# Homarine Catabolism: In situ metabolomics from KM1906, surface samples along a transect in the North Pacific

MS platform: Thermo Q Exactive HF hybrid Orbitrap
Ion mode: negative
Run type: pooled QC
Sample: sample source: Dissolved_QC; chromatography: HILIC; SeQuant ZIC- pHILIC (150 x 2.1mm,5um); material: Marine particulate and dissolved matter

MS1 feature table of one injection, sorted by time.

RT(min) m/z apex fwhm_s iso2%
2.41 132.056 2.5e5 5 -
2.41 120.056 1.5e5 5 -
2.41 118.040 1.4e5 6 -
2.41 194.939 1.4e5 74 -
2.41 130.040 1.3e5 4 -
2.41 105.045 1.3e5 6 -
2.41 145.051 1.1e5 7 -
2.41 121.051 9.4e4 6 -
2.41 169.098 9.3e4 19 -
2.41 188.939 7.2e4 58 -
2.41 189.077 6.9e4 53 -
2.41 107.043 6.4e4 13 -
2.41 138.943 4.2e4 6 -
2.42 100.985 2.3e5 109 -
2.42 212.019 9.1e4 11 -
2.42 135.035 5.1e4 15 -
2.42 115.939 5.1e4 9 -
2.42 283.630 5.0e4 17 -
2.42 144.975 4.1e4 16 -
2.44 232.924 2.0e5 73 -
2.44 224.878 7.5e4 20 -
2.44 313.811 5.6e4 12 -
2.45 113.023 4.7e4 21 -
2.45 166.957 4.5e4 17 -
2.47 105.935 2.2e5 19 -
2.47 127.896 8.3e4 15 -
2.48 203.869 2.0e5 11 -
2.48 339.904 1.8e5 20 -
2.48 205.867 1.6e5 11 -
2.48 214.833 1.4e5 12 -
2.48 194.868 1.1e5 11 -
2.48 107.933 9.9e4 18 -
2.48 292.892 7.4e4 59 -
2.48 99.925 6.3e4 62 -
2.48 234.932 5.5e4 25 -
2.48 337.331 4.4e4 8 -
2.50 174.954 1.0e5 42 -
2.50 196.866 1.0e5 10 -
2.50 155.946 7.0e4 63 -
2.50 216.830 7.0e4 7 -
2.50 320.896 5.5e4 6 -
2.51 212.835 1.4e5 12 -
2.51 248.080 4.0e4 10 -
2.51 152.985 4.0e4 7 -
2.53 112.998 4.2e4 16 -
2.54 125.899 2.1e5 20 -
2.54 61.001 1.7e5 14 -
2.54 310.902 1.2e5 26 -
2.54 134.972 5.9e4 39 -
2.58 141.000 1.6e5 14 -
2.58 65.013 6.2e4 5 -
2.59 201.076 4.2e4 6 -
2.61 136.941 4.8e4 8 -
2.61 196.903 4.4e4 30 -
2.61 81.045 4.4e4 8 -
2.61 313.176 3.9e4 6 -
2.62 185.081 9.8e4 14 -
2.62 156.943 5.5e4 17 -
2.64 285.271 4.0e4 6 -
2.65 107.043 6.2e4 8 -
2.65 213.186 4.5e4 19 -
2.65 183.102 4.5e4 15 -
2.67 100.039 6.2e4 48 -
2.67 62.012 5.3e4 11 -
2.68 88.039 1.3e5 10 -
2.68 123.495 4.3e4 23 -
2.70 286.912 5.2e4 12 -
2.70 123.427 4.3e4 12 -
2.70 138.943 4.0e4 7 -
2.71 308.902 7.3e4 12 -
2.71 201.022 7.1e4 26 -
2.71 112.985 5.0e4 18 -
2.71 155.071 3.9e4 11 -
2.73 95.024 1.2e5 25 -
2.73 141.091 7.1e4 15 -
2.73 113.060 5.0e4 24 -
2.73 99.008 4.6e4 10 -
2.74 117.055 1.3e5 57 -
2.74 339.200 1.2e5 117 -
2.74 227.304 6.9e4 42 -
2.74 257.925 5.3e4 7 -
2.74 63.961 4.7e4 23 -
2.76 141.961 5.4e4 8 -
2.78 111.055 5.6e4 19 -
2.79 336.899 1.1e5 131 -
2.79 283.630 5.1e4 109 -
2.79 80.916 5.1e4 19 -
2.79 93.044 4.9e4 6 -
2.79 63.991 4.1e4 18 -
2.81 103.998 6.1e4 9 -
2.81 135.035 5.4e4 19 -
2.81 166.014 5.0e4 19 -
2.82 119.975 1.4e5 5 -
2.82 167.057 1.0e5 89 -
2.82 205.017 7.9e4 28 -
2.82 350.861 4.7e4 14 -
2.84 91.029 1.5e5 15 -
2.84 114.019 8.2e4 33 -
2.84 157.991 7.5e4 23 -
2.84 130.040 5.9e4 5 -
